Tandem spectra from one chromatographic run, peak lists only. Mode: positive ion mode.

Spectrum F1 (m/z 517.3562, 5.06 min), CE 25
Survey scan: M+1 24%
211.053(24%)
196.443(25%)
181.733(25%)
114.210(21%)
97.482(100%)
86.383(24%)

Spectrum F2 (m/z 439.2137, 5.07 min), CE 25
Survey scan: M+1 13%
432.781(5%)
211.482(5%)
142.355(5%)
109.807(5%)
102.128(100%)
97.482(8%)
94.386(5%)
91.790(6%)
88.113(37%)
77.424(5%)

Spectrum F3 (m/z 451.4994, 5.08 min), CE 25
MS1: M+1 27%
451.499(100%)
242.187(5%)
163.145(6%)
146.833(5%)
127.860(5%)

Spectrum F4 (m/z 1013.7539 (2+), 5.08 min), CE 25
1968.764(18%)
1384.898(16%)
962.480(18%)
772.776(16%)
460.473(15%)
319.178(13%)
233.175(27%)
227.199(29%)
175.133(50%)
157.123(30%)
141.957(12%)
130.057(14%)
117.091(100%)
115.076(51%)
110.218(13%)
101.097(22%)
99.081(31%)
97.483(24%)
87.045(37%)
75.574(12%)

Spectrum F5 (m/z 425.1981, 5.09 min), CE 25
220.935(100%)
148.131(28%)
102.129(44%)
90.977(40%)
88.113(63%)

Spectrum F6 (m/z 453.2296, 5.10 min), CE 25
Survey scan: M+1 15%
353.012(3%)
132.050(3%)
102.128(100%)

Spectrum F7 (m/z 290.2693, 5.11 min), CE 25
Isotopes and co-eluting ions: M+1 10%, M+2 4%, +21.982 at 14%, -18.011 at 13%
290.269(100%)
247.805(5%)
242.247(19%)
224.906(4%)
100.119(4%)
90.977(9%)

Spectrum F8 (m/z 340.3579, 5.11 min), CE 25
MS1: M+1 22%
340.358(100%)
263.636(4%)
123.015(4%)
97.484(7%)
84.451(4%)
76.264(4%)

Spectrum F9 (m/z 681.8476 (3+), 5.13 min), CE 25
541.382(15%)
511.537(15%)
291.218(18%)
276.077(13%)
262.197(15%)
234.177(13%)
233.174(41%)
175.133(64%)
166.128(13%)
163.057(13%)
159.139(14%)
157.123(23%)
125.542(13%)
117.091(100%)
115.075(30%)
108.086(36%)
101.097(18%)
99.081(25%)
97.481(29%)
87.045(31%)
82.625(12%)
79.553(13%)

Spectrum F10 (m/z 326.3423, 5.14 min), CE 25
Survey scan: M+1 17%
326.342(100%)
135.771(4%)
102.533(3%)
97.481(7%)
87.260(4%)

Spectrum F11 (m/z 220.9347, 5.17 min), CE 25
111.081(6%)
103.705(5%)
100.712(5%)
97.482(12%)
90.977(100%)

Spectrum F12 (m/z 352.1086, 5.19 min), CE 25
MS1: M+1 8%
266.737(9%)
124.599(8%)
102.128(100%)
82.424(7%)
76.123(7%)

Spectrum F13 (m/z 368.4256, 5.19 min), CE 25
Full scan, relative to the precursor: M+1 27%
368.426(100%)
161.148(6%)
143.882(5%)
112.232(5%)
97.485(10%)
97.479(10%)

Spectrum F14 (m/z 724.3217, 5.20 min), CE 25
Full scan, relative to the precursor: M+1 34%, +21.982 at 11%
724.316(100%)
595.473(23%)
509.004(25%)
288.081(36%)
279.115(51%)
207.249(22%)
184.073(47%)
148.968(24%)
82.100(23%)

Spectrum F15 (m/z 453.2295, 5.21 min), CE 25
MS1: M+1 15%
435.335(4%)
406.283(3%)
263.720(3%)
110.841(3%)
102.128(100%)
101.100(3%)

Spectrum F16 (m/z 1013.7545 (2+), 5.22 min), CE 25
474.688(10%)
458.247(11%)
266.819(9%)
233.175(36%)
215.164(9%)
175.132(60%)
166.714(9%)
157.123(15%)
140.154(10%)
137.404(12%)
117.091(100%)
115.076(43%)
112.152(9%)
108.086(12%)
104.554(9%)
101.097(20%)
99.081(27%)
97.483(22%)
97.227(9%)
87.045(36%)
81.070(9%)

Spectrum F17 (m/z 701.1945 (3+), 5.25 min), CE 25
1410.236(31%)
1193.519(35%)
884.956(32%)
629.221(30%)
347.246(27%)
272.326(30%)
184.154(24%)
175.133(51%)
162.047(28%)
157.123(39%)
134.921(26%)
117.091(100%)
115.076(55%)
101.097(42%)
99.081(32%)
97.486(40%)
97.479(55%)
87.045(34%)
76.064(25%)

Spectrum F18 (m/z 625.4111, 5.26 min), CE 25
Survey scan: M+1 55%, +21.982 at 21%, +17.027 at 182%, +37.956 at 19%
186.964(2%)
119.086(100%)
91.055(3%)
81.037(2%)

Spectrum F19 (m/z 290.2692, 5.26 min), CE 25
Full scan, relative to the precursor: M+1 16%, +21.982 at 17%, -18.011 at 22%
290.268(100%)
242.248(17%)
188.217(5%)
146.125(5%)
122.082(6%)
102.995(5%)
90.977(5%)

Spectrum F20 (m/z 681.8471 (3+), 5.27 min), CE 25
1402.735(20%)
1267.269(18%)
921.611(18%)
636.108(17%)
471.158(16%)
291.218(24%)
233.175(69%)
228.823(16%)
175.133(88%)
157.122(38%)
137.107(28%)
117.092(100%)
115.076(37%)
109.587(16%)
108.086(38%)
101.097(39%)
99.081(26%)
98.479(16%)
97.486(15%)
97.480(24%)
87.045(32%)
81.858(15%)

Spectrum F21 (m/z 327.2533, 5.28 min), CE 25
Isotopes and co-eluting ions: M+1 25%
327.252(100%)
271.227(46%)
219.250(34%)
133.087(53%)
127.112(59%)
121.875(31%)
109.102(37%)
95.086(58%)
89.060(80%)
83.086(44%)

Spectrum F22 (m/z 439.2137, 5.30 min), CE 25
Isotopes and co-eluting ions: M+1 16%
102.128(100%)
88.113(41%)

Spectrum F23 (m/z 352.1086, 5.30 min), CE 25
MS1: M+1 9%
288.245(8%)
206.237(10%)
102.128(100%)
79.055(7%)

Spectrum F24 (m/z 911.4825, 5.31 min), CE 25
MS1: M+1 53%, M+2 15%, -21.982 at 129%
911.481(100%)
733.843(3%)
594.498(3%)
583.229(4%)
527.214(13%)
509.206(23%)
347.119(3%)
124.938(7%)
82.866(3%)

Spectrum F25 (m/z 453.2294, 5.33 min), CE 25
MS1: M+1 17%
102.128(100%)
86.508(3%)

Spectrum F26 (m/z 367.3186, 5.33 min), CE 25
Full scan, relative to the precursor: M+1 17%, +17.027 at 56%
367.319(100%)
287.837(19%)
84.109(18%)
81.065(20%)

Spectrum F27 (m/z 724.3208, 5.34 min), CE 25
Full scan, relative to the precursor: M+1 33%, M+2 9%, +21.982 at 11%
724.320(100%)
653.402(15%)
604.699(15%)
540.171(16%)
424.057(16%)
344.146(18%)
341.672(15%)
288.082(28%)
279.115(54%)
223.051(15%)
105.908(15%)

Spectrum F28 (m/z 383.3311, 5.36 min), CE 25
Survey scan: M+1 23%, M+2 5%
383.330(100%)
320.241(6%)
164.922(6%)
122.922(6%)
95.086(6%)
81.071(8%)

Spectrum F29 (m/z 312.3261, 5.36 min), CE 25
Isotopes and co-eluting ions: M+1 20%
312.326(100%)
244.871(5%)
230.132(5%)
216.243(4%)
170.827(4%)

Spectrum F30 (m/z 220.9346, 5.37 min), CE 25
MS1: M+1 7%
193.865(9%)
90.977(100%)

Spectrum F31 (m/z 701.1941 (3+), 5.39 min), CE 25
1589.003(16%)
1154.590(13%)
1076.823(14%)
737.770(13%)
554.760(13%)
445.816(13%)
397.372(12%)
233.175(52%)
189.321(13%)
175.133(71%)
172.955(12%)
157.123(24%)
137.107(12%)
117.091(100%)
115.076(60%)
108.086(26%)
103.936(12%)
101.097(29%)
99.081(21%)
97.484(29%)
97.479(12%)
87.045(28%)

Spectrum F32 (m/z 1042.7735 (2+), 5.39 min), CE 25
1958.098(25%)
1812.938(24%)
291.388(19%)
264.908(19%)
233.175(25%)
204.155(30%)
180.220(16%)
175.133(82%)
157.122(22%)
117.091(100%)
115.076(65%)
97.483(42%)
87.045(47%)

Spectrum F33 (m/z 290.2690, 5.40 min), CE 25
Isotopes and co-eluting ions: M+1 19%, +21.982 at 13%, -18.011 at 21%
290.267(100%)
242.249(12%)
133.501(6%)
97.486(6%)
97.480(9%)
96.213(5%)
91.403(6%)

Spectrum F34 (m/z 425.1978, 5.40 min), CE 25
288.922(48%)
286.328(25%)
220.934(53%)
114.970(24%)
100.058(21%)
90.977(48%)
88.113(100%)

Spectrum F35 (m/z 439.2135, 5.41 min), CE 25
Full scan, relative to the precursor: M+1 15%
228.784(6%)
134.022(6%)
102.128(100%)
88.113(38%)

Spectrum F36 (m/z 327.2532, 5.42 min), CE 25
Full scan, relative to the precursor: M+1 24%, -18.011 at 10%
327.252(100%)
271.225(23%)
209.213(22%)
159.825(25%)
133.086(30%)
127.112(40%)
123.117(27%)
95.086(36%)
89.066(18%)
89.060(55%)

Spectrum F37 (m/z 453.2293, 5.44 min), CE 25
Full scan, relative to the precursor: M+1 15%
130.974(3%)
102.128(100%)
100.823(3%)
97.486(9%)
97.479(10%)
89.060(4%)
86.424(4%)
80.213(3%)

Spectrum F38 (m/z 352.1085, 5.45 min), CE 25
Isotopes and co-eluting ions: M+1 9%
265.272(7%)
230.204(8%)
102.128(100%)
78.059(8%)

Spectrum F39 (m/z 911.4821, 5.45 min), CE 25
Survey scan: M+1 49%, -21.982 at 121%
911.482(62%)
583.788(2%)
527.219(5%)
509.204(100%)
509.092(3%)
426.812(2%)
153.848(2%)
130.852(2%)
124.939(2%)
76.048(2%)

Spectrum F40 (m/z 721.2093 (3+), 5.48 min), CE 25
969.439(34%)
585.763(39%)
463.011(35%)
324.793(29%)
304.645(36%)
300.565(30%)
269.933(30%)
233.175(37%)
191.236(33%)
175.134(57%)
173.065(32%)
168.919(31%)
167.545(30%)
157.123(37%)
138.885(36%)
130.065(26%)
117.091(100%)
99.081(26%)
97.482(98%)

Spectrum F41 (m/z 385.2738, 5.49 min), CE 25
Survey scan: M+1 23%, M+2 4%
385.273(100%)
316.866(12%)
188.219(13%)
157.102(18%)
147.117(22%)
145.102(26%)
135.117(12%)
133.102(24%)
131.086(37%)
129.070(16%)
121.102(20%)
119.086(49%)
117.071(16%)
107.086(30%)
105.071(36%)
95.086(38%)
93.070(64%)
91.055(67%)
81.071(57%)
79.055(66%)

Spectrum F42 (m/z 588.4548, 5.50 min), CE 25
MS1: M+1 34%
281.350(6%)
237.731(7%)
139.054(6%)
102.128(100%)

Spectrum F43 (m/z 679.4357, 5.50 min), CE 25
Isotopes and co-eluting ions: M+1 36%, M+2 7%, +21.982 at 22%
657.381(10%)
502.390(52%)
335.106(88%)
315.361(10%)
220.043(40%)
217.064(100%)
203.237(9%)
177.105(12%)
176.071(23%)
160.043(73%)
116.071(14%)
104.967(10%)

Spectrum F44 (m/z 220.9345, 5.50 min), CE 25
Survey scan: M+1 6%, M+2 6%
209.066(7%)
203.143(8%)
161.018(7%)
90.977(100%)

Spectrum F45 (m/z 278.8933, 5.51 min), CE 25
187.076(7%)
180.099(8%)
164.922(7%)
149.024(8%)
135.080(8%)
121.101(11%)
95.086(14%)
90.978(10%)
80.949(100%)

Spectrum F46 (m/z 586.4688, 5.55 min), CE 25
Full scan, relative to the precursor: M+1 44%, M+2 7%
586.469(100%)
543.351(3%)
362.946(2%)
284.295(59%)
261.073(2%)
232.780(2%)
179.208(1%)
88.076(2%)

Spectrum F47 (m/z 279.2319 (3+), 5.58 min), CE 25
796.515(5%)
602.360(6%)
279.232(57%)
261.222(13%)
243.210(8%)
155.143(6%)
149.024(10%)
141.128(6%)
135.081(9%)
123.118(7%)
121.102(11%)
119.086(5%)
109.102(8%)
107.086(5%)
97.482(10%)
95.086(8%)
90.977(9%)
85.065(5%)
81.071(8%)
80.949(100%)
78.350(6%)

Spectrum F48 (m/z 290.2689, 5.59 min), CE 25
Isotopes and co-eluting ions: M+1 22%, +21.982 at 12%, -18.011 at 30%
290.268(100%)
242.248(12%)
149.961(4%)
126.888(4%)
122.081(4%)
90.977(6%)
81.106(4%)

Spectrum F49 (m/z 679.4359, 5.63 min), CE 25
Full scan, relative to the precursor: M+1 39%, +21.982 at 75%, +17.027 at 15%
502.384(49%)
335.106(71%)
288.028(27%)
254.141(28%)
242.737(32%)
217.064(99%)
160.043(100%)
140.963(27%)

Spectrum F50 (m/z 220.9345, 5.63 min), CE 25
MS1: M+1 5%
156.010(5%)
109.101(4%)
90.977(100%)

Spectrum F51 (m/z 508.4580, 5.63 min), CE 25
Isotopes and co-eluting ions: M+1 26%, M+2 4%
385.155(37%)
239.148(37%)
140.972(29%)
133.086(83%)
94.963(27%)
89.060(100%)
85.102(28%)

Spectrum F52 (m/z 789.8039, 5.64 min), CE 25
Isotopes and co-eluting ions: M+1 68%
789.805(100%)
715.708(8%)
640.146(6%)
606.668(6%)
353.831(6%)
225.172(7%)
207.159(12%)
184.074(32%)
124.147(6%)
123.092(12%)
95.053(6%)

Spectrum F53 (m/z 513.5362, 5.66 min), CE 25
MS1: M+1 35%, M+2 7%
513.536(34%)
312.328(1%)
284.295(98%)
256.264(100%)
212.237(1%)

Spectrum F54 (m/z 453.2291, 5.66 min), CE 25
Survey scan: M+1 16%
344.927(6%)
316.871(6%)
266.893(7%)
254.975(7%)
154.997(5%)
102.128(100%)

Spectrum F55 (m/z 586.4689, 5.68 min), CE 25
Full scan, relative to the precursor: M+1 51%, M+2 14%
586.468(100%)
486.950(9%)
284.295(60%)
127.828(7%)

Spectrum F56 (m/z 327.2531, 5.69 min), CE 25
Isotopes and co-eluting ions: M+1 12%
327.252(100%)
205.934(25%)
140.109(23%)
127.112(44%)
109.102(26%)
95.086(50%)
89.060(32%)
81.071(27%)

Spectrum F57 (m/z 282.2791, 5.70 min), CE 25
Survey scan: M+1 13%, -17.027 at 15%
282.278(100%)
247.242(24%)
103.136(15%)
97.101(18%)
85.077(13%)
83.086(16%)

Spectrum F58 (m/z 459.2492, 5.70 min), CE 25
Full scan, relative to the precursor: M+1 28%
174.868(79%)
105.372(74%)
97.483(100%)

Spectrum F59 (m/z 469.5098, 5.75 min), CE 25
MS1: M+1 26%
469.510(100%)
435.078(15%)
408.029(16%)
319.193(18%)
284.295(67%)
258.280(21%)
256.264(60%)
240.268(28%)
230.248(16%)
218.027(15%)
212.237(27%)
146.977(16%)

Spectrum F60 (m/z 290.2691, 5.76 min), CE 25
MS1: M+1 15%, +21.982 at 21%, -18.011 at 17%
290.268(100%)
273.999(6%)
242.249(14%)
122.081(6%)

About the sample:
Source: Homo sapiens
Instrument: Thermo Q Exactive Orbitrap
This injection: genotype: STBD1 knockdown (shSTBD1); medium: DMEM with 10% fetal bovine serum; material: renal cancer cells; strain: RCC4; extract: methanol-chloroform lipid extraction; method: positive ion mode
Project: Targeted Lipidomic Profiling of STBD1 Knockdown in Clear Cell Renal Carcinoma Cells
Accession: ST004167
